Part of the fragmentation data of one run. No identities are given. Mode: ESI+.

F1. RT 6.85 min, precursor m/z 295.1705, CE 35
90.9765 : 53, 93.0366 : 44, 156.8179 : 44, 217.0082 : 39, 230.0998 : 39, 276.7105 : 40, 295.1706 : 999

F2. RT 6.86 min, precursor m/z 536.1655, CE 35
73.0466 : 131, 74.0592 : 33, 91.0572 : 74, 149.0448 : 320, 167.0553 : 235, 209.1033 : 31, 221.0844 : 71, 223.0637 : 80, 225.0431 : 52, 239.0954 : 68, 265.0186 : 33, 281.0514 : 417, 283.0303 : 72, 299.0621 : 999, 344.9768 : 196, 359.0280 : 68, 371.8268 : 32, 415.0373 : 201, 503.1081 : 338, 519.1398 : 89, 536.1669 : 77

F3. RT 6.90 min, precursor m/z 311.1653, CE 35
61.0834 : 30, 75.0260 : 57, 76.9856 : 29, 79.0540 : 32, 93.0366 : 47, 136.0617 : 41, 159.0839 : 35, 160.0212 : 29, 175.0007 : 28, 252.7832 : 35, 265.8040 : 32, 303.2574 : 36, 311.1655 : 999

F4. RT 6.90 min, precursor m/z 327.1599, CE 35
98.9841 : 999, 125.0210 : 56, 167.0680 : 38, 174.9923 : 117, 181.0836 : 56, 280.9058 : 39, 309.1502 : 35, 327.1609 : 111

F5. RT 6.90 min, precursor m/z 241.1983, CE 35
75.0260 : 837, 77.0417 : 37, 81.0335 : 39, 93.0366 : 999, 95.0856 : 37, 109.1014 : 30, 115.0573 : 83, 116.0524 : 55, 213.1671 : 71, 241.1987 : 482

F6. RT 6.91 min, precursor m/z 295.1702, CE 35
75.0261 : 37, 90.9765 : 33, 93.0364 : 36, 121.0832 : 31, 131.9491 : 29, 150.1820 : 34, 182.0822 : 28, 207.0827 : 33, 235.7977 : 30, 272.1797 : 38, 295.1704 : 999

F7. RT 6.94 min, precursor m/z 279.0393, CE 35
75.0262 : 354, 80.9477 : 558, 149.0233 : 999, 199.1014 : 381, 279.0398 : 731

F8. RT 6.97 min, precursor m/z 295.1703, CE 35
67.0541 : 21, 75.0259 : 29, 80.9477 : 26, 111.9144 : 21, 193.0315 : 22, 213.9130 : 24, 235.2029 : 28, 295.1705 : 999

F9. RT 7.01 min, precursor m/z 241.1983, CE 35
59.0311 : 36, 75.0260 : 742, 77.0417 : 36, 93.0366 : 999, 115.0574 : 103, 116.0527 : 50, 120.0445 : 34, 213.1671 : 46, 241.1988 : 400

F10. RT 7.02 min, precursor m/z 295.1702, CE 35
57.0605 : 22, 75.0260 : 22, 93.0364 : 36, 96.9740 : 19, 97.0650 : 20, 112.0887 : 19, 169.8966 : 22, 188.1791 : 29, 202.8620 : 22, 259.7678 : 20, 277.1615 : 21, 295.1705 : 999

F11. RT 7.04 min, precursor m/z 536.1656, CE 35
73.0467 : 97, 91.0572 : 97, 149.0449 : 296, 167.0554 : 204, 221.0844 : 72, 223.0642 : 57, 225.0427 : 31, 239.0956 : 69, 281.0515 : 387, 283.0307 : 90, 299.0622 : 999, 324.9877 : 30, 326.9661 : 31, 344.9769 : 247, 359.0290 : 111, 415.0382 : 179, 503.1087 : 272, 519.1395 : 94, 536.1660 : 41

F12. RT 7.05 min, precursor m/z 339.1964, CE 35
75.0261 : 32, 84.9438 : 31, 97.1013 : 29, 106.0733 : 61, 131.1613 : 32, 142.0331 : 31, 210.1289 : 37, 298.3105 : 32, 339.1971 : 999

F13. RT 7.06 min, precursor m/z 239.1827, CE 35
59.0312 : 33, 75.0260 : 817, 77.0229 : 34, 93.0366 : 999, 115.0573 : 85, 116.0524 : 51, 121.1011 : 41, 213.1669 : 66

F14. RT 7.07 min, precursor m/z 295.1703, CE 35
90.9766 : 24, 97.0646 : 24, 176.1059 : 16, 241.2842 : 17, 288.8607 : 17, 295.1706 : 999

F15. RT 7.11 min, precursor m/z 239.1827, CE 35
55.0541 : 47, 59.0310 : 38, 67.0541 : 38, 75.0260 : 782, 77.0416 : 38, 81.0697 : 39, 93.0365 : 999, 95.0854 : 47, 115.0572 : 182, 116.0524 : 42, 129.0728 : 51, 133.0677 : 38, 155.0889 : 32, 157.1046 : 35, 239.1828 : 207

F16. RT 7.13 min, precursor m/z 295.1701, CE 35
57.0350 : 13, 64.0130 : 12, 75.0260 : 15, 76.9486 : 13, 93.0365 : 22, 100.0739 : 17, 151.9503 : 13, 167.0831 : 14, 253.1463 : 14, 295.1704 : 999

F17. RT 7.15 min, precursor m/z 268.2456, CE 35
56.9453 : 34, 59.0311 : 136, 61.0103 : 80, 69.0696 : 34, 73.0466 : 168, 75.0260 : 200, 77.0416 : 256, 79.0210 : 43, 80.9477 : 34, 87.0623 : 41, 91.0573 : 229, 93.0365 : 277, 97.1013 : 37, 105.0730 : 95, 111.0311 : 39, 126.9725 : 33, 136.0617 : 999, 172.9772 : 41, 199.9587 : 34, 227.2191 : 68, 245.2299 : 209

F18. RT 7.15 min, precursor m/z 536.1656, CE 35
73.0466 : 110, 91.0572 : 69, 149.0449 : 245, 167.0554 : 209, 221.0848 : 57, 223.0639 : 39, 225.0434 : 70, 239.0951 : 51, 281.0514 : 330, 283.0309 : 63, 299.0622 : 999, 344.9770 : 197, 359.0289 : 99, 415.0375 : 156, 503.1088 : 227, 519.1401 : 84

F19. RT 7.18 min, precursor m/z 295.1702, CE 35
75.0260 : 23, 92.9717 : 10, 93.0365 : 17, 93.0695 : 14, 135.0486 : 10, 137.0590 : 10, 143.9531 : 11, 179.0874 : 12, 295.1704 : 999

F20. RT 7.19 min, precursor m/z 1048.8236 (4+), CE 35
217.1369 : 261, 245.1319 : 130, 560.2763 : 133, 688.3346 : 115, 801.4177 : 145, 872.4553 : 175, 985.5389 : 173, 1020.5614 : 124, 1020.8970 : 100, 1021.2344 : 141, 1044.8220 : 101, 1048.8258 : 999, 1069.5880 : 164, 1069.9216 : 350, 1070.2567 : 321, 1070.5920 : 103, 1107.2841 : 113, 1107.6172 : 184, 1107.9517 : 246, 1130.9613 : 141, 1131.2958 : 277, 1131.6292 : 292, 1131.9653 : 98, 1138.1387 : 108, 1168.9879 : 175, 1169.3235 : 100, 1211.6769 : 220, 1212.0098 : 223, 1212.3434 : 106, 1237.6942 : 98, 1238.1945 : 97, 1315.7405 : 173, 1316.2418 : 238, 1316.7424 : 164, 1317.0521 : 100, 1372.7839 : 138

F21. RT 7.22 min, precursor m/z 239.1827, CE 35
55.0542 : 61, 67.0541 : 33, 75.0260 : 618, 77.0416 : 38, 81.0698 : 48, 93.0366 : 999, 115.0573 : 164, 116.0526 : 101, 121.1012 : 31, 129.0731 : 64, 133.0679 : 46, 143.0888 : 37, 157.1045 : 38, 239.1831 : 170

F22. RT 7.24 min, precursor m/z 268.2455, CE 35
59.0310 : 169, 61.0104 : 71, 73.0467 : 235, 75.0259 : 265, 76.0692 : 33, 77.0415 : 208, 79.0210 : 37, 87.0623 : 33, 91.0572 : 284, 93.0365 : 265, 105.0729 : 102, 111.1166 : 31, 119.0888 : 51, 133.1041 : 34, 136.0617 : 999, 154.9673 : 41, 189.0454 : 37, 227.2188 : 58, 245.2299 : 203

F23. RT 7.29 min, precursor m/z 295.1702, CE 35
59.9145 : 9, 78.0647 : 7, 90.9765 : 10, 93.0365 : 13, 97.9326 : 7, 109.1009 : 8, 123.1031 : 7, 138.0186 : 7, 286.2573 : 10, 295.1704 : 999

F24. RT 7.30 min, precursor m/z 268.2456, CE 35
55.0542 : 36, 59.0311 : 234, 61.0104 : 124, 69.0697 : 40, 73.0468 : 213, 75.0260 : 309, 77.0417 : 260, 79.0209 : 58, 91.0574 : 265, 93.0366 : 284, 97.1012 : 43, 105.0731 : 109, 119.0888 : 56, 133.1047 : 33, 136.0618 : 999, 227.2186 : 68, 245.2300 : 184, 268.2456 : 49

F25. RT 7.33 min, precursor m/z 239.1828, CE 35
55.0541 : 49, 67.0541 : 32, 75.0259 : 754, 81.0697 : 40, 93.0364 : 999, 95.0854 : 37, 115.0572 : 185, 116.0524 : 54, 129.0729 : 56, 133.0678 : 48, 143.0885 : 31, 157.1043 : 36, 163.1479 : 37, 239.1827 : 220

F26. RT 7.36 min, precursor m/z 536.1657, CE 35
73.0467 : 89, 91.0573 : 88, 149.0449 : 281, 167.0551 : 130, 221.0844 : 54, 223.0639 : 30, 225.0430 : 67, 239.0954 : 40, 281.0513 : 315, 283.0307 : 76, 299.0621 : 999, 344.9765 : 205, 359.0292 : 107, 415.0374 : 167, 503.1078 : 175, 519.1398 : 100, 536.1671 : 43

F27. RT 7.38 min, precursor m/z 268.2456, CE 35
59.0311 : 228, 61.0103 : 106, 73.0467 : 204, 75.0260 : 269, 77.0417 : 240, 79.0210 : 36, 83.0855 : 34, 91.0573 : 259, 93.0366 : 237, 97.1012 : 47, 105.0731 : 104, 119.0886 : 62, 136.0618 : 999, 227.2198 : 74, 245.2300 : 196

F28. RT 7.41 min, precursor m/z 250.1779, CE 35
98.9841 : 29, 153.0963 : 36, 166.8650 : 30, 229.0016 : 51, 250.1781 : 999

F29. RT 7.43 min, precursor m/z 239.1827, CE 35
55.0542 : 39, 75.0260 : 607, 81.0697 : 35, 93.0365 : 999, 115.0572 : 169, 116.0525 : 159, 119.0523 : 32, 129.0730 : 43, 133.0679 : 47, 239.1829 : 179

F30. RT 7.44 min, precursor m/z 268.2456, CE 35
57.0699 : 32, 59.0311 : 235, 61.0104 : 114, 73.0468 : 262, 75.0261 : 334, 77.0417 : 283, 79.0208 : 66, 87.0625 : 73, 91.0574 : 328, 93.0366 : 344, 95.8797 : 33, 97.1014 : 32, 105.0731 : 115, 119.0887 : 55, 136.0619 : 999, 137.0365 : 37, 147.1205 : 35, 172.9777 : 52, 194.9387 : 33, 227.2197 : 107, 245.2301 : 275, 268.2469 : 37

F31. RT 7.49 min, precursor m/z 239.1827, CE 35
55.0541 : 48, 67.0541 : 33, 75.0260 : 728, 81.0697 : 46, 93.0365 : 999, 95.0854 : 32, 115.0572 : 154, 116.0525 : 56, 119.0522 : 33, 129.0730 : 85, 143.0887 : 35, 155.0887 : 37, 163.1483 : 30, 239.1830 : 240

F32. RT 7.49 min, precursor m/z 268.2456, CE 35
55.0541 : 43, 59.0311 : 290, 59.8994 : 32, 61.0104 : 111, 69.0699 : 47, 70.1039 : 31, 73.0468 : 222, 75.0260 : 333, 77.0417 : 303, 79.0210 : 57, 87.0625 : 47, 88.0562 : 42, 91.0573 : 352, 93.0365 : 330, 100.0576 : 49, 105.0729 : 94, 119.0890 : 50, 126.9722 : 50, 133.1043 : 54, 136.0618 : 999, 209.9646 : 40, 227.2193 : 104, 245.2299 : 245

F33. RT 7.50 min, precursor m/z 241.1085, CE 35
75.0260 : 872, 77.0228 : 35, 77.0385 : 46, 81.0698 : 31, 93.0365 : 999, 93.0572 : 53, 95.0333 : 44, 95.0490 : 163, 105.0448 : 40, 115.0572 : 90, 116.0525 : 76, 213.1668 : 56, 241.1088 : 290

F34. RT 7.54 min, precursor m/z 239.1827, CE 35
55.0542 : 84, 59.0310 : 36, 67.0542 : 31, 69.0698 : 39, 75.0260 : 710, 81.0698 : 43, 93.0366 : 999, 95.0855 : 34, 115.0573 : 133, 116.0526 : 58, 119.0524 : 36, 127.0573 : 36, 129.0730 : 75, 155.0889 : 39, 157.1045 : 30, 163.1483 : 31, 169.1044 : 38, 239.1831 : 253

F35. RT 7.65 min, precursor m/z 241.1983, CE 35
75.0260 : 811, 93.0365 : 999, 115.0573 : 79, 116.0525 : 55, 213.1672 : 73, 241.1986 : 406

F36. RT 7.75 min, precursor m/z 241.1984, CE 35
75.0259 : 652, 93.0365 : 999, 115.0573 : 85, 116.0525 : 189, 213.1669 : 58, 241.1986 : 386

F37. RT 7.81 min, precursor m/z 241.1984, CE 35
75.0260 : 539, 93.0365 : 999, 115.0572 : 85, 116.0525 : 160, 213.1669 : 64, 241.1987 : 383

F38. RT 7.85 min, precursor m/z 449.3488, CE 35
74.0964 : 999, 376.2599 : 65, 449.3492 : 170

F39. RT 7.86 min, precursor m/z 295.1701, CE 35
75.0261 : 38, 97.0647 : 20, 126.0548 : 19, 133.0647 : 62, 140.1332 : 18, 241.1230 : 20, 295.1704 : 999

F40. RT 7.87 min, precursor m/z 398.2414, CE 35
178.2877 : 12, 398.2416 : 999

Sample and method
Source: Homo sapiens
Mass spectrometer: Thermo Orbitrap Fusion Lumos Tribrid
Sample: method: reversed-phase positive mode; material: pre-infusion CD19 CAR-T cells; clinical group: leukemia; sample source: CAR-T cells; outcome: Long term responders
Study: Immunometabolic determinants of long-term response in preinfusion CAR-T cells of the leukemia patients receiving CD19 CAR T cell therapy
